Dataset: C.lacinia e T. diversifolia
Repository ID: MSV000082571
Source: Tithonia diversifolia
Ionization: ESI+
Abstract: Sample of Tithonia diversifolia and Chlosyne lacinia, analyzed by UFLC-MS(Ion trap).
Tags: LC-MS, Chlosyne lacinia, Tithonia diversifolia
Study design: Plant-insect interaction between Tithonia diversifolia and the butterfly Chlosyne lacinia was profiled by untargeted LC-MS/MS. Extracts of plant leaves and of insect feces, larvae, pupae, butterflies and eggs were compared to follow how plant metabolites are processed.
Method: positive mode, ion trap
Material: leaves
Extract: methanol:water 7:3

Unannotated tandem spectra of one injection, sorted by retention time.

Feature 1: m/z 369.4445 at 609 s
DOMINANT, 30-100%: 203.1759 217.1905 227.1773 245.2276 263.2054 281.2103 | INTERMEDIATE, 10-30%: 157.0965 173.1838 189.2163 191.1988 199.2016 201.2557 235.2742 351.2527

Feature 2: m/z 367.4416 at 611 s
DOMINANT, 30-100%: 215.1814 243.1905 261.1906 279.1934 | INTERMEDIATE, 10-30%: 167.1555 197.1759 201.2311 233.2123 | MINOR, 0-10%: 149.1938 171.2026 179.1811 187.1935 225.1480 349.2846

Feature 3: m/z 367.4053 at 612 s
DOMINANT, 30-100%: 167.1706 197.1655 215.2067 243.1797 261.1640 279.1692 | INTERMEDIATE, 10-30%: 169.1862 173.1421 199.1146 225.1223 233.1836 349.1962 | MINOR, 0-10%: 187.1683 217.2225

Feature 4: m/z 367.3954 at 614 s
DOMINANT, 30-100%: 215.1700 243.1870 261.1679 279.1722 | INTERMEDIATE, 10-30%: 167.1731 179.1754 187.1956 197.1747 201.1691 225.1759 233.1927 | MINOR, 0-10%: 169.1850 199.2050 217.1981

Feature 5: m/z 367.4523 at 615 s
DOMINANT, 30-100%: 215.1646 233.2309 243.1940 261.1785 | INTERMEDIATE, 10-30%: 167.1277 173.1905 179.2008 189.1669 197.1637 201.1623 225.1839 279.1992 349.2430 | MINOR, 0-10%: 169.1890

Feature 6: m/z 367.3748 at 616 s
DOMINANT, 30-100%: 197.1862 215.1906 243.1910 261.1664 279.2225 | INTERMEDIATE, 10-30%: 165.1311 167.1778 187.1110 189.2143 201.1627 225.1644 | MINOR, 0-10%: 179.2195 207.1385 233.1162

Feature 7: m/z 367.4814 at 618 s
DOMINANT, 30-100%: 215.2103 243.1682 261.1856 279.1616 | INTERMEDIATE, 10-30%: 165.1195 167.1925 197.1799 225.1690 233.2085 | MINOR, 0-10%: 169.1423 173.1735 179.1791 187.2005 349.2389

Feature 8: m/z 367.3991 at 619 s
DOMINANT, 30-100%: 167.1563 173.1281 215.1596 233.1478 243.1676 261.1821 279.1803 | INTERMEDIATE, 10-30%: 149.0995 159.1741 169.0807 179.1621 187.2150 197.2254 225.1317

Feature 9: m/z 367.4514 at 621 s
DOMINANT, 30-100%: 215.1671 243.1521 261.1910 | INTERMEDIATE, 10-30%: 125.1099 167.1616 187.1699 197.2168 199.2263 201.1097 207.2401 217.2614 233.1530 279.2357 349.2449

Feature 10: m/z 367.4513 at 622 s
DOMINANT, 30-100%: 215.1930 233.1790 243.1580 261.1579 279.1502 | INTERMEDIATE, 10-30%: 167.1963 187.1893 197.1706 199.2141 201.1663 217.1104 219.1761 225.1764 | MINOR, 0-10%: 175.0804

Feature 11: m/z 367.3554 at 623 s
DOMINANT, 30-100%: 215.1945 233.2122 243.1640 261.1498 279.2204 | INTERMEDIATE, 10-30%: 165.1938 167.1586 169.1224 173.1414 187.1987 189.1234 197.2177 201.1901 225.1407

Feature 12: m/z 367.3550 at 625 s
DOMINANT, 30-100%: 167.1861 215.1961 243.1576 261.2054 279.2239 | INTERMEDIATE, 10-30%: 175.1973 197.1605 225.2197 233.1947 349.1975 | MINOR, 0-10%: 165.1504 207.2189 217.1705 219.2076

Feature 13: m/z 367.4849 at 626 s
DOMINANT, 30-100%: 215.1679 233.1503 243.1509 261.2104 279.1909 | INTERMEDIATE, 10-30%: 171.1967 179.1255 187.1038 197.1817 201.1383 217.1705 225.2108 | MINOR, 0-10%: 331.2209 349.2559

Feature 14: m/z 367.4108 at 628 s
DOMINANT, 30-100%: 215.1991 243.1461 261.1605 279.1832 | INTERMEDIATE, 10-30%: 163.1839 167.1437 187.1926 197.1450 199.1516 217.2185 225.1260 233.2188 349.2295 | MINOR, 0-10%: 331.2248

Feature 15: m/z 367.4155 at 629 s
DOMINANT, 30-100%: 215.2232 243.1136 261.1930 279.1927 | INTERMEDIATE, 10-30%: 123.1482 167.1870 169.1670 179.1461 189.2146 197.1908 217.2257 225.1529 233.1948 | MINOR, 0-10%: 173.1963

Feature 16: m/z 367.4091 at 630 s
DOMINANT, 30-100%: 215.1674 243.1810 261.2007 279.1618 | INTERMEDIATE, 10-30%: 167.2086 197.2237 199.1857 217.2187 219.2447 225.1469 233.1794 | MINOR, 0-10%: 179.0191 201.1384 205.2290

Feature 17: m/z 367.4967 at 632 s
DOMINANT, 30-100%: 215.1861 217.2152 243.1800 261.1751 279.1964 | INTERMEDIATE, 10-30%: 167.1294 197.2147 225.1883 233.2258 | MINOR, 0-10%: 145.1662 165.1508 179.1556 187.1499 201.1663

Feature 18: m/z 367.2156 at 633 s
DOMINANT, 30-100%: 243.1953 261.1887 279.1757 | INTERMEDIATE, 10-30%: 167.1275 169.1791 187.1882 215.1706 217.1809 233.1882 | MINOR, 0-10%: 197.1511 199.2274 205.2001 225.1895 231.1292

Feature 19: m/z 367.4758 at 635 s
DOMINANT, 30-100%: 243.1866 261.1851 279.1812 | INTERMEDIATE, 10-30%: 167.1606 203.1456 215.1511 217.1768 225.1996 233.2144 | MINOR, 0-10%: 147.1795 149.1837 187.1668 201.1315 349.2170

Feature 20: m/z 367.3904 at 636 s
DOMINANT, 30-100%: 215.2315 217.2075 261.1801 279.1708 | INTERMEDIATE, 10-30%: 179.1710 189.1623 201.1300 205.0550 243.1565 349.2267 | MINOR, 0-10%: 173.1141 199.1072 225.0959 233.2426

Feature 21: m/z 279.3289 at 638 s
DOMINANT, 30-100%: 149.1726 219.1128 261.2241 | INTERMEDIATE, 10-30%: 205.1371 217.1855 243.1573 | MINOR, 0-10%: 167.1030 215.2748

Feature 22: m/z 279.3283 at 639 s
DOMINANT, 30-100%: 149.1098 205.1175 219.1524 261.1829 | INTERMEDIATE, 10-30%: 201.1711 217.1710 233.1678 | MINOR, 0-10%: 151.1168 170.0858 207.2107 215.1482 237.2108 243.1789 246.0545

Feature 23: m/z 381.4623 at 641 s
DOMINANT, 30-100%: 215.1861 219.1613 243.1739 261.1898 | INTERMEDIATE, 10-30%: 173.1709 181.1888 187.1816 197.2359 199.1457 201.1714 225.1660 279.1990 | MINOR, 0-10%: 163.2106 275.1695

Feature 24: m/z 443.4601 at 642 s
DOMINANT, 30-100%: 259.1846 277.2025 337.2123 365.2790 425.2654 | INTERMEDIATE, 10-30%: 181.2040 199.1836 207.2324 209.1664 227.2152 241.1617 399.2810 | MINOR, 0-10%: 217.2736 319.2422

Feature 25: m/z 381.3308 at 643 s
DOMINANT, 30-100%: 215.1791 219.1727 243.1809 261.1554 | INTERMEDIATE, 10-30%: 143.0561 173.1980 181.2147 187.1853 197.2543 199.1921 201.1894 225.1842 233.2179 293.1788

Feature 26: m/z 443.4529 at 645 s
DOMINANT, 30-100%: 277.1910 365.2852 425.2816 | INTERMEDIATE, 10-30%: 181.2026 207.2363 241.2272 245.2198 259.2322 319.2323 337.2453 | MINOR, 0-10%: 199.2208 227.2077 393.2457 407.2693

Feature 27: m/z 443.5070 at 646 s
DOMINANT, 30-100%: 277.2194 365.2672 425.2561 | INTERMEDIATE, 10-30%: 181.1728 199.1509 207.2287 227.1831 241.2066 245.2099 259.2135 319.2296 337.2522 407.3365 | MINOR, 0-10%: 209.1700

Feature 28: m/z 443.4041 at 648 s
DOMINANT, 30-100%: 241.1989 259.1897 277.2182 365.2464 425.2556 | INTERMEDIATE, 10-30%: 181.1999 207.2242 209.1531 245.1511 319.2047 337.2034 407.3042 | MINOR, 0-10%: 199.1974 227.2469

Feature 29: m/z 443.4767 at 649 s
DOMINANT, 30-100%: 227.1855 259.1886 277.2178 319.2390 365.2890 425.2971 | INTERMEDIATE, 10-30%: 199.1968 241.1559 245.2088 337.2209 | MINOR, 0-10%: 181.1312 217.1926 249.2309 399.3639

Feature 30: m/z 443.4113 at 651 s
DOMINANT, 30-100%: 259.1921 277.2108 365.2711 425.2729 | INTERMEDIATE, 10-30%: 199.2456 207.1811 227.2021 241.2030 245.1834 337.1861 | MINOR, 0-10%: 209.2151 319.2261 393.2319 399.2952
